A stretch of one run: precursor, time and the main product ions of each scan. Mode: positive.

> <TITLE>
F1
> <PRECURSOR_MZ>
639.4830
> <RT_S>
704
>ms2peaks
<mz>133.066</mz><i>0.196</i>
<mz>151.074</mz><i>0.152</i>
<mz>161.061</mz><i>0.188</i>
<mz>163.111</mz><i>0.073</i>
<mz>179.070</mz><i>0.241</i>
<mz>180.074</mz><i>0.129</i>
<mz>180.105</mz><i>0.059</i>
<mz>189.054</mz><i>0.075</i>
<mz>197.082</mz><i>0.166</i>
<mz>207.069</mz><i>0.215</i>
<mz>208.071</mz><i>0.102</i>
<mz>220.138</mz><i>0.056</i>
<mz>225.077</mz><i>1.000</i>
<mz>226.080</mz><i>0.140</i>
<mz>227.080</mz><i>0.067</i>
<mz>243.086</mz><i>0.289</i>
<mz>264.127</mz><i>0.137</i>
<mz>311.304</mz><i>0.068</i>
<mz>337.202</mz><i>0.113</i>
<mz>355.210</mz><i>0.353</i>
<mz>467.336</mz><i>0.333</i>
<mz>468.336</mz><i>0.068</i>

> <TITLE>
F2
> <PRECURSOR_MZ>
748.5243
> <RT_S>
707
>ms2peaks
<mz>205.086</mz><i>0.104</i>
<mz>233.080</mz><i>0.151</i>
<mz>251.092</mz><i>0.272</i>
<mz>256.131</mz><i>0.149</i>
<mz>312.148</mz><i>0.081</i>
<mz>320.147</mz><i>0.096</i>
<mz>321.155</mz><i>0.098</i>
<mz>442.278</mz><i>0.099</i>
<mz>450.280</mz><i>0.098</i>
<mz>532.414</mz><i>0.088</i>
<mz>554.405</mz><i>0.183</i>
<mz>562.407</mz><i>0.165</i>
<mz>576.386</mz><i>0.158</i>
<mz>666.532</mz><i>0.135</i>
<mz>687.491</mz><i>0.096</i>
<mz>688.510</mz><i>0.226</i>
<mz>689.513</mz><i>0.224</i>
<mz>709.380</mz><i>0.180</i>
<mz>710.382</mz><i>0.093</i>
<mz>711.378</mz><i>0.106</i>
<mz>745.535</mz><i>0.141</i>
<mz>748.529</mz><i>1.000</i>

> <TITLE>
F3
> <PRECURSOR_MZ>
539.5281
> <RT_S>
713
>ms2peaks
<mz>105.071</mz><i>0.044</i>
<mz>121.078</mz><i>0.044</i>
<mz>132.089</mz><i>0.047</i>
<mz>149.046</mz><i>0.058</i>
<mz>151.042</mz><i>0.074</i>
<mz>225.037</mz><i>0.061</i>
<mz>281.050</mz><i>0.084</i>
<mz>285.024</mz><i>0.044</i>
<mz>286.142</mz><i>0.048</i>
<mz>299.064</mz><i>0.166</i>
<mz>300.061</mz><i>0.071</i>
<mz>301.060</mz><i>0.065</i>
<mz>302.278</mz><i>0.074</i>
<mz>316.285</mz><i>0.058</i>
<mz>317.292</mz><i>0.057</i>
<mz>320.812</mz><i>0.044</i>
<mz>331.306</mz><i>0.062</i>
<mz>503.107</mz><i>0.086</i>
<mz>505.100</mz><i>0.084</i>
<mz>511.586</mz><i>0.050</i>
<mz>536.165</mz><i>0.060</i>
<mz>539.531</mz><i>1.000</i>

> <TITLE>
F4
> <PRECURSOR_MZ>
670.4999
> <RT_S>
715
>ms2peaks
<mz>122.095</mz><i>0.018</i>
<mz>149.059</mz><i>0.015</i>
<mz>163.111</mz><i>0.014</i>
<mz>223.152</mz><i>0.014</i>
<mz>266.267</mz><i>0.015</i>
<mz>283.274</mz><i>0.013</i>
<mz>316.118</mz><i>0.028</i>
<mz>317.129</mz><i>0.015</i>
<mz>334.125</mz><i>0.048</i>
<mz>428.240</mz><i>0.032</i>
<mz>429.255</mz><i>0.016</i>
<mz>446.252</mz><i>0.230</i>
<mz>447.258</mz><i>0.032</i>
<mz>448.244</mz><i>0.019</i>
<mz>558.376</mz><i>0.337</i>
<mz>559.381</mz><i>0.142</i>
<mz>560.381</mz><i>0.035</i>
<mz>561.374</mz><i>0.011</i>
<mz>563.380</mz><i>0.012</i>
<mz>665.762</mz><i>0.011</i>
<mz>668.538</mz><i>0.019</i>
<mz>670.501</mz><i>1.000</i>

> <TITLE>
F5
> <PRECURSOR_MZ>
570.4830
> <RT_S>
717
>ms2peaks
<mz>109.070</mz><i>0.153</i>
<mz>153.058</mz><i>0.170</i>
<mz>181.050</mz><i>0.943</i>
<mz>199.060</mz><i>1.000</i>
<mz>200.067</mz><i>0.213</i>
<mz>274.255</mz><i>0.243</i>
<mz>282.277</mz><i>0.157</i>
<mz>311.184</mz><i>0.460</i>
<mz>312.196</mz><i>0.430</i>
<mz>351.177</mz><i>0.127</i>
<mz>423.309</mz><i>0.133</i>
<mz>463.303</mz><i>0.664</i>
<mz>489.436</mz><i>0.127</i>
<mz>506.457</mz><i>0.240</i>
<mz>553.442</mz><i>0.217</i>
<mz>556.514</mz><i>0.127</i>
<mz>556.568</mz><i>0.287</i>
<mz>567.452</mz><i>0.127</i>
<mz>567.564</mz><i>0.233</i>
<mz>568.547</mz><i>0.163</i>
<mz>568.604</mz><i>0.163</i>
<mz>570.483</mz><i>0.790</i>

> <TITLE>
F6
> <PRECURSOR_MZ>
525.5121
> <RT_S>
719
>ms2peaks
<mz>175.130</mz><i>0.086</i>
<mz>303.281</mz><i>0.058</i>
<mz>315.271</mz><i>0.102</i>
<mz>317.302</mz><i>0.081</i>
<mz>329.294</mz><i>0.074</i>
<mz>343.310</mz><i>0.048</i>
<mz>404.168</mz><i>0.068</i>
<mz>496.453</mz><i>0.060</i>
<mz>522.593</mz><i>0.129</i>
<mz>523.608</mz><i>0.059</i>
<mz>525.516</mz><i>1.000</i>

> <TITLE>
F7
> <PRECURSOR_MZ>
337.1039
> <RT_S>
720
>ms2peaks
<mz>224.136</mz><i>0.064</i>
<mz>335.227</mz><i>0.054</i>
<mz>335.284</mz><i>0.054</i>
<mz>337.107</mz><i>1.000</i>

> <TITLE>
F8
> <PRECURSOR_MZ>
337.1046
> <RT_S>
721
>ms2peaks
<mz>98.100</mz><i>0.055</i>
<mz>122.098</mz><i>0.044</i>
<mz>224.133</mz><i>0.080</i>
<mz>240.146</mz><i>0.053</i>
<mz>335.137</mz><i>0.038</i>
<mz>335.224</mz><i>0.062</i>
<mz>337.107</mz><i>1.000</i>

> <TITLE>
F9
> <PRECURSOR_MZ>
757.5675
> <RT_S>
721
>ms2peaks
<mz>206.143</mz><i>0.065</i>
<mz>297.091</mz><i>0.048</i>
<mz>355.072</mz><i>0.087</i>
<mz>371.103</mz><i>0.098</i>
<mz>372.104</mz><i>0.072</i>
<mz>403.257</mz><i>0.085</i>
<mz>431.243</mz><i>0.117</i>
<mz>432.250</mz><i>0.071</i>
<mz>515.385</mz><i>0.197</i>
<mz>516.393</mz><i>0.109</i>
<mz>517.341</mz><i>0.044</i>
<mz>544.371</mz><i>0.044</i>
<mz>561.362</mz><i>0.062</i>
<mz>627.430</mz><i>0.044</i>
<mz>645.444</mz><i>0.071</i>
<mz>646.448</mz><i>0.084</i>
<mz>648.561</mz><i>0.047</i>
<mz>688.503</mz><i>0.047</i>
<mz>692.510</mz><i>0.045</i>
<mz>702.564</mz><i>0.048</i>
<mz>755.595</mz><i>0.074</i>
<mz>757.570</mz><i>1.000</i>

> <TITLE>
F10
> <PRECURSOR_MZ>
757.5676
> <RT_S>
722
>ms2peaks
<mz>184.069</mz><i>0.104</i>
<mz>223.064</mz><i>0.079</i>
<mz>246.109</mz><i>0.076</i>
<mz>285.014</mz><i>0.063</i>
<mz>297.091</mz><i>0.081</i>
<mz>299.064</mz><i>0.058</i>
<mz>355.067</mz><i>0.080</i>
<mz>371.107</mz><i>0.099</i>
<mz>431.258</mz><i>0.059</i>
<mz>432.233</mz><i>0.091</i>
<mz>515.386</mz><i>0.139</i>
<mz>516.376</mz><i>0.058</i>
<mz>546.363</mz><i>0.065</i>
<mz>607.590</mz><i>0.055</i>
<mz>645.443</mz><i>0.208</i>
<mz>687.499</mz><i>0.086</i>
<mz>688.519</mz><i>0.068</i>
<mz>691.503</mz><i>0.051</i>
<mz>719.482</mz><i>0.055</i>
<mz>755.487</mz><i>0.099</i>
<mz>755.854</mz><i>0.077</i>
<mz>757.569</mz><i>1.000</i>

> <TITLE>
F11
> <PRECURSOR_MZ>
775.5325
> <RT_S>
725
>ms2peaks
<mz>221.081</mz><i>0.087</i>
<mz>239.091</mz><i>0.096</i>
<mz>254.248</mz><i>0.082</i>
<mz>265.146</mz><i>0.066</i>
<mz>267.088</mz><i>0.150</i>
<mz>268.083</mz><i>0.077</i>
<mz>268.264</mz><i>0.070</i>
<mz>285.097</mz><i>0.185</i>
<mz>286.100</mz><i>0.072</i>
<mz>493.277</mz><i>0.055</i>
<mz>551.277</mz><i>0.076</i>
<mz>605.404</mz><i>0.057</i>
<mz>605.453</mz><i>0.057</i>
<mz>607.347</mz><i>0.061</i>
<mz>614.576</mz><i>0.086</i>
<mz>616.565</mz><i>0.065</i>
<mz>663.408</mz><i>0.170</i>
<mz>664.402</mz><i>0.077</i>
<mz>717.529</mz><i>0.069</i>
<mz>719.470</mz><i>0.060</i>
<mz>773.567</mz><i>0.094</i>
<mz>775.534</mz><i>1.000</i>

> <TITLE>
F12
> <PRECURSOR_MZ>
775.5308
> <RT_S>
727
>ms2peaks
<mz>184.071</mz><i>0.059</i>
<mz>219.065</mz><i>0.092</i>
<mz>247.056</mz><i>0.057</i>
<mz>249.075</mz><i>0.068</i>
<mz>254.249</mz><i>0.064</i>
<mz>267.088</mz><i>0.162</i>
<mz>268.088</mz><i>0.060</i>
<mz>269.124</mz><i>0.053</i>
<mz>285.097</mz><i>0.069</i>
<mz>335.217</mz><i>0.084</i>
<mz>523.343</mz><i>0.049</i>
<mz>605.396</mz><i>0.089</i>
<mz>606.409</mz><i>0.084</i>
<mz>614.574</mz><i>0.105</i>
<mz>615.571</mz><i>0.053</i>
<mz>656.355</mz><i>0.052</i>
<mz>663.408</mz><i>0.203</i>
<mz>664.405</mz><i>0.055</i>
<mz>665.413</mz><i>0.059</i>
<mz>717.534</mz><i>0.107</i>
<mz>773.080</mz><i>0.062</i>
<mz>775.535</mz><i>1.000</i>

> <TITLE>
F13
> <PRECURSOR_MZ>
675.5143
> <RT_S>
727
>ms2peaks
<mz>164.047</mz><i>0.072</i>
<mz>205.201</mz><i>0.069</i>
<mz>262.220</mz><i>0.068</i>
<mz>349.201</mz><i>0.110</i>
<mz>350.198</mz><i>0.046</i>
<mz>410.764</mz><i>0.074</i>
<mz>634.063</mz><i>0.072</i>
<mz>675.519</mz><i>1.000</i>

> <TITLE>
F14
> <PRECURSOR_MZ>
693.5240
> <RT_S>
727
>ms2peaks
<mz>383.224</mz><i>0.085</i>
<mz>411.276</mz><i>0.122</i>
<mz>585.438</mz><i>0.057</i>
<mz>623.465</mz><i>0.057</i>
<mz>691.478</mz><i>0.050</i>
<mz>691.616</mz><i>0.086</i>
<mz>693.525</mz><i>1.000</i>

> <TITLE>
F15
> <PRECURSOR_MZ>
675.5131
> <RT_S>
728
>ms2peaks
<mz>184.072</mz><i>0.091</i>
<mz>226.142</mz><i>0.066</i>
<mz>349.201</mz><i>0.146</i>
<mz>350.197</mz><i>0.052</i>
<mz>365.157</mz><i>0.066</i>
<mz>611.464</mz><i>0.122</i>
<mz>612.471</mz><i>0.062</i>
<mz>639.694</mz><i>0.064</i>
<mz>673.471</mz><i>0.067</i>
<mz>673.513</mz><i>0.049</i>
<mz>675.518</mz><i>1.000</i>

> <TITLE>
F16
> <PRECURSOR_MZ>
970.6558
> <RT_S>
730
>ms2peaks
<mz>326.188</mz><i>0.075</i>
<mz>354.174</mz><i>0.081</i>
<mz>355.142</mz><i>0.052</i>
<mz>372.176</mz><i>0.070</i>
<mz>400.180</mz><i>0.146</i>
<mz>418.186</mz><i>0.213</i>
<mz>419.190</mz><i>0.099</i>
<mz>472.280</mz><i>0.050</i>
<mz>477.314</mz><i>0.123</i>
<mz>563.379</mz><i>0.058</i>
<mz>576.333</mz><i>0.077</i>
<mz>798.505</mz><i>0.074</i>
<mz>799.538</mz><i>0.098</i>
<mz>910.641</mz><i>0.176</i>
<mz>911.655</mz><i>0.111</i>
<mz>912.679</mz><i>0.098</i>
<mz>967.640</mz><i>0.094</i>
<mz>970.661</mz><i>1.000</i>

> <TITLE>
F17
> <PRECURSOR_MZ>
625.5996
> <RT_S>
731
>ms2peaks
<mz>155.084</mz><i>0.055</i>
<mz>345.324</mz><i>0.074</i>
<mz>359.345</mz><i>0.117</i>
<mz>567.626</mz><i>0.084</i>
<mz>607.595</mz><i>0.625</i>
<mz>608.595</mz><i>0.205</i>
<mz>609.603</mz><i>0.114</i>
<mz>609.666</mz><i>0.087</i>
<mz>622.415</mz><i>0.055</i>
<mz>623.509</mz><i>0.066</i>
<mz>623.615</mz><i>0.102</i>
<mz>625.608</mz><i>1.000</i>

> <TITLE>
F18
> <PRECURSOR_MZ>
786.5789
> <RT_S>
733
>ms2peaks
<mz>122.096</mz><i>0.176</i>
<mz>175.141</mz><i>0.118</i>
<mz>184.072</mz><i>0.101</i>
<mz>192.057</mz><i>0.118</i>
<mz>207.097</mz><i>0.126</i>
<mz>393.145</mz><i>0.151</i>
<mz>415.425</mz><i>0.110</i>
<mz>477.904</mz><i>0.136</i>
<mz>502.312</mz><i>0.126</i>
<mz>505.282</mz><i>0.269</i>
<mz>519.385</mz><i>0.099</i>
<mz>548.310</mz><i>0.095</i>
<mz>548.388</mz><i>0.141</i>
<mz>617.412</mz><i>0.136</i>
<mz>673.446</mz><i>0.128</i>
<mz>674.466</mz><i>0.163</i>
<mz>677.429</mz><i>0.322</i>
<mz>678.450</mz><i>0.236</i>
<mz>729.521</mz><i>0.122</i>
<mz>784.102</mz><i>0.118</i>
<mz>784.573</mz><i>0.411</i>
<mz>786.583</mz><i>1.000</i>

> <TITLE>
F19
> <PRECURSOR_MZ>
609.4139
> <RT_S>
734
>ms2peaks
<mz>227.156</mz><i>0.023</i>
<mz>308.336</mz><i>0.015</i>
<mz>345.323</mz><i>0.017</i>
<mz>369.209</mz><i>0.060</i>
<mz>441.227</mz><i>0.050</i>
<mz>531.257</mz><i>0.023</i>
<mz>593.577</mz><i>0.023</i>
<mz>594.595</mz><i>0.021</i>
<mz>606.426</mz><i>0.016</i>
<mz>607.222</mz><i>0.021</i>
<mz>607.340</mz><i>0.021</i>
<mz>607.429</mz><i>0.020</i>
<mz>607.464</mz><i>0.030</i>
<mz>607.572</mz><i>0.023</i>
<mz>609.414</mz><i>1.000</i>

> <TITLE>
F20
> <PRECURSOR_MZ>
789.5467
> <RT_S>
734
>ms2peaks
<mz>184.073</mz><i>0.042</i>
<mz>208.103</mz><i>0.047</i>
<mz>235.099</mz><i>0.067</i>
<mz>235.163</mz><i>0.035</i>
<mz>279.085</mz><i>0.059</i>
<mz>297.102</mz><i>0.043</i>
<mz>465.247</mz><i>0.051</i>
<mz>505.280</mz><i>0.063</i>
<mz>562.324</mz><i>0.046</i>
<mz>565.291</mz><i>0.055</i>
<mz>566.309</mz><i>0.038</i>
<mz>617.406</mz><i>0.080</i>
<mz>674.459</mz><i>0.087</i>
<mz>677.422</mz><i>0.234</i>
<mz>678.442</mz><i>0.063</i>
<mz>679.427</mz><i>0.045</i>
<mz>729.521</mz><i>0.053</i>
<mz>730.528</mz><i>0.076</i>
<mz>786.056</mz><i>0.038</i>
<mz>786.586</mz><i>0.211</i>
<mz>787.589</mz><i>0.213</i>
<mz>789.547</mz><i>1.000</i>

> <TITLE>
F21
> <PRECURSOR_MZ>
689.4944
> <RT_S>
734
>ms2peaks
<mz>167.071</mz><i>0.062</i>
<mz>335.113</mz><i>0.027</i>
<mz>410.211</mz><i>0.041</i>
<mz>465.242</mz><i>0.082</i>
<mz>466.246</mz><i>0.050</i>
<mz>577.368</mz><i>0.315</i>
<mz>578.375</mz><i>0.098</i>
<mz>579.385</mz><i>0.045</i>
<mz>580.413</mz><i>0.034</i>
<mz>584.497</mz><i>0.091</i>
<mz>585.505</mz><i>0.036</i>
<mz>686.402</mz><i>0.034</i>
<mz>686.438</mz><i>0.046</i>
<mz>687.438</mz><i>0.027</i>
<mz>687.514</mz><i>0.232</i>
<mz>687.625</mz><i>0.064</i>
<mz>689.494</mz><i>1.000</i>

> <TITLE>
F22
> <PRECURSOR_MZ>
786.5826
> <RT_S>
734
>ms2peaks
<mz>123.099</mz><i>0.153</i>
<mz>149.063</mz><i>0.093</i>
<mz>184.071</mz><i>0.099</i>
<mz>189.088</mz><i>0.102</i>
<mz>235.096</mz><i>0.240</i>
<mz>279.083</mz><i>0.295</i>
<mz>353.166</mz><i>0.093</i>
<mz>450.218</mz><i>0.100</i>
<mz>548.392</mz><i>0.109</i>
<mz>562.335</mz><i>0.121</i>
<mz>563.336</mz><i>0.093</i>
<mz>565.296</mz><i>0.093</i>
<mz>617.407</mz><i>0.155</i>
<mz>651.490</mz><i>0.120</i>
<mz>672.443</mz><i>0.097</i>
<mz>674.456</mz><i>0.100</i>
<mz>675.458</mz><i>0.114</i>
<mz>677.427</mz><i>0.363</i>
<mz>678.442</mz><i>0.140</i>
<mz>783.643</mz><i>0.126</i>
<mz>784.574</mz><i>0.203</i>
<mz>786.582</mz><i>1.000</i>

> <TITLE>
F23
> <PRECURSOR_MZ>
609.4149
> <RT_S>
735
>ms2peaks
<mz>250.248</mz><i>0.007</i>
<mz>286.252</mz><i>0.006</i>
<mz>293.133</mz><i>0.005</i>
<mz>345.325</mz><i>0.010</i>
<mz>346.332</mz><i>0.009</i>
<mz>369.206</mz><i>0.017</i>
<mz>370.215</mz><i>0.008</i>
<mz>441.231</mz><i>0.027</i>
<mz>442.234</mz><i>0.008</i>
<mz>443.243</mz><i>0.006</i>
<mz>545.496</mz><i>0.007</i>
<mz>595.596</mz><i>0.006</i>
<mz>607.462</mz><i>0.005</i>
<mz>609.419</mz><i>1.000</i>

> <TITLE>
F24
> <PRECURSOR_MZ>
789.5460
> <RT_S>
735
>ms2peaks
<mz>184.075</mz><i>0.019</i>
<mz>207.103</mz><i>0.017</i>
<mz>235.097</mz><i>0.052</i>
<mz>236.104</mz><i>0.021</i>
<mz>279.086</mz><i>0.082</i>
<mz>297.093</mz><i>0.029</i>
<mz>317.178</mz><i>0.029</i>
<mz>505.277</mz><i>0.026</i>
<mz>565.296</mz><i>0.030</i>
<mz>566.303</mz><i>0.023</i>
<mz>617.402</mz><i>0.074</i>
<mz>618.408</mz><i>0.022</i>
<mz>674.465</mz><i>0.039</i>
<mz>677.424</mz><i>0.116</i>
<mz>678.424</mz><i>0.054</i>
<mz>679.430</mz><i>0.041</i>
<mz>729.534</mz><i>0.049</i>
<mz>730.534</mz><i>0.018</i>
<mz>786.587</mz><i>0.159</i>
<mz>787.594</mz><i>0.134</i>
<mz>787.716</mz><i>0.019</i>
<mz>789.549</mz><i>1.000</i>

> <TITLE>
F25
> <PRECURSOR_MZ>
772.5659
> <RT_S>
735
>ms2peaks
<mz>138.069</mz><i>0.082</i>
<mz>184.075</mz><i>0.096</i>
<mz>208.138</mz><i>0.062</i>
<mz>249.079</mz><i>0.084</i>
<mz>279.082</mz><i>0.059</i>
<mz>322.210</mz><i>0.092</i>
<mz>335.219</mz><i>0.113</i>
<mz>352.219</mz><i>0.078</i>
<mz>391.285</mz><i>0.428</i>
<mz>392.288</mz><i>0.109</i>
<mz>393.288</mz><i>0.109</i>
<mz>461.877</mz><i>0.087</i>
<mz>511.312</mz><i>0.082</i>
<mz>519.371</mz><i>0.067</i>
<mz>575.427</mz><i>0.103</i>
<mz>585.529</mz><i>0.065</i>
<mz>660.464</mz><i>0.088</i>
<mz>662.500</mz><i>0.083</i>
<mz>729.492</mz><i>0.079</i>
<mz>768.585</mz><i>0.097</i>
<mz>769.533</mz><i>0.070</i>
<mz>772.573</mz><i>1.000</i>

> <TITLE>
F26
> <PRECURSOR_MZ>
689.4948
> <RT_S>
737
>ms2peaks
<mz>225.120</mz><i>0.049</i>
<mz>353.159</mz><i>0.046</i>
<mz>447.233</mz><i>0.042</i>
<mz>465.242</mz><i>0.065</i>
<mz>466.258</mz><i>0.039</i>
<mz>467.261</mz><i>0.058</i>
<mz>468.263</mz><i>0.060</i>
<mz>548.875</mz><i>0.055</i>
<mz>577.318</mz><i>0.037</i>
<mz>577.370</mz><i>0.305</i>
<mz>578.371</mz><i>0.229</i>
<mz>579.390</mz><i>0.144</i>
<mz>580.389</mz><i>0.110</i>
<mz>584.502</mz><i>0.039</i>
<mz>633.432</mz><i>0.047</i>
<mz>685.421</mz><i>0.036</i>
<mz>685.932</mz><i>0.069</i>
<mz>686.443</mz><i>0.045</i>
<mz>686.657</mz><i>0.056</i>
<mz>687.502</mz><i>0.051</i>
<mz>687.625</mz><i>0.104</i>
<mz>689.496</mz><i>1.000</i>

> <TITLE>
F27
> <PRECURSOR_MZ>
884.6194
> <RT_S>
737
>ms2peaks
<mz>122.095</mz><i>0.152</i>
<mz>207.136</mz><i>0.046</i>
<mz>282.172</mz><i>0.064</i>
<mz>294.696</mz><i>0.067</i>
<mz>302.183</mz><i>0.050</i>
<mz>318.170</mz><i>0.076</i>
<mz>328.150</mz><i>0.134</i>
<mz>329.155</mz><i>0.100</i>
<mz>356.140</mz><i>0.091</i>
<mz>365.175</mz><i>0.052</i>
<mz>374.162</mz><i>0.204</i>
<mz>375.165</mz><i>0.081</i>
<mz>392.168</mz><i>0.061</i>
<mz>393.177</mz><i>0.064</i>
<mz>449.230</mz><i>0.057</i>
<mz>541.224</mz><i>0.064</i>
<mz>600.359</mz><i>0.061</i>
<mz>712.466</mz><i>0.065</i>
<mz>824.600</mz><i>0.218</i>
<mz>825.603</mz><i>0.097</i>
<mz>881.642</mz><i>0.066</i>
<mz>884.625</mz><i>1.000</i>

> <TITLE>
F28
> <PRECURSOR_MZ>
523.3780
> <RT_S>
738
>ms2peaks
<mz>285.344</mz><i>0.054</i>
<mz>521.404</mz><i>0.039</i>
<mz>523.378</mz><i>1.000</i>

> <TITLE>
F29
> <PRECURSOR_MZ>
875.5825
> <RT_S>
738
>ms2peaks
<mz>221.082</mz><i>0.118</i>
<mz>241.084</mz><i>0.082</i>
<mz>243.116</mz><i>0.059</i>
<mz>245.078</mz><i>0.143</i>
<mz>259.093</mz><i>0.155</i>
<mz>277.105</mz><i>0.077</i>
<mz>287.091</mz><i>0.098</i>
<mz>305.100</mz><i>0.207</i>
<mz>323.112</mz><i>0.422</i>
<mz>324.113</mz><i>0.084</i>
<mz>379.179</mz><i>0.137</i>
<mz>663.465</mz><i>0.060</i>
<mz>682.466</mz><i>0.064</i>
<mz>760.465</mz><i>0.063</i>
<mz>763.451</mz><i>0.066</i>
<mz>812.609</mz><i>0.083</i>
<mz>815.559</mz><i>0.142</i>
<mz>816.571</mz><i>0.092</i>
<mz>871.604</mz><i>0.089</i>
<mz>872.617</mz><i>0.159</i>
<mz>873.613</mz><i>0.172</i>
<mz>875.583</mz><i>1.000</i>

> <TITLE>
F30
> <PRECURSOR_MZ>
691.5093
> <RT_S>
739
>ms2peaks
<mz>246.155</mz><i>0.022</i>
<mz>306.236</mz><i>0.021</i>
<mz>337.124</mz><i>0.021</i>
<mz>403.250</mz><i>0.016</i>
<mz>447.245</mz><i>0.017</i>
<mz>449.247</mz><i>0.033</i>
<mz>465.243</mz><i>0.024</i>
<mz>466.253</mz><i>0.014</i>
<mz>467.261</mz><i>0.070</i>
<mz>468.272</mz><i>0.017</i>
<mz>577.366</mz><i>0.092</i>
<mz>578.375</mz><i>0.060</i>
<mz>579.386</mz><i>0.182</i>
<mz>580.385</mz><i>0.059</i>
<mz>581.403</mz><i>0.023</i>
<mz>635.442</mz><i>0.025</i>
<mz>687.532</mz><i>0.017</i>
<mz>687.638</mz><i>0.014</i>
<mz>688.614</mz><i>0.015</i>
<mz>689.496</mz><i>0.266</i>
<mz>689.663</mz><i>0.029</i>
<mz>691.511</mz><i>1.000</i>

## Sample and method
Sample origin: Tunicata
Acquired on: Bruker Maxis qTOF
Preparation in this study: Tunicate extracts analysed on a Bruker Maxis qTOF mass spectrometer.
Method: Bruker Maxis qTOF
Material: tunicate extract
Setting: South Africa marine collection
Study: South African Tunicate Collection
